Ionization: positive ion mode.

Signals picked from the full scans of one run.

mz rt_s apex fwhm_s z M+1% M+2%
111.018 534 1.1e2 9 - - -
112.017 534 5.6e1 8 - - -
186.984 534 2.7e1 11 - - -
182.966 534 2.4e1 8 - - -
243.884 536 2.4e1 19 - - -
117.961 537 8.0e1 185 - - -
181.928 537 2.1e1 14 - - -
388.187 540 1.4e2 5 1 20 -
267.121 540 3.6e1 16 - - -
419.229 540 3.4e1 15 - - -
108.961 540 2.1e1 34 - - -
474.247 541 7.5e1 16 - - -
488.267 543 2.6e1 13 - - -
145.958 544 5.0e1 8 - - -
432.237 545 2.4e1 13 - - -
489.109 546 6.5e1 15 - - -
418.222 547 1.2e2 16 - - -
121.066 547 9.4e1 18 - - -
432.232 547 2.3e1 8 - - -
387.179 548 5.4e2 15 1 30 -
113.965 548 6.4e1 87 - - -
105.070 548 5.7e1 16 - - -
323.041 548 3.8e1 17 - - -
491.098 548 3.2e1 12 - - -
475.253 548 2.7e1 14 - - -
404.206 549 7.9e1 16 - - -
467.231 549 2.2e1 12 - - -
486.093 550 2.0e1 15 - - -
288.295 551 2.1e1 13 - - -
158.962 554 7.0e1 39 - - -
187.923 556 2.8e1 17 - - -
112.017 557 3.3e1 13 - - -
142.989 557 2.2e1 10 - - -
154.968 558 3.1e1 39 - - -
111.018 560 8.4e1 8 - - -
114.967 562 2.5e1 14 - - -
135.972 563 2.2e1 45 - - -
139.985 564 3.3e1 8 - - -
243.886 564 2.3e1 9 - - -
138.980 566 6.4e1 242 - - -
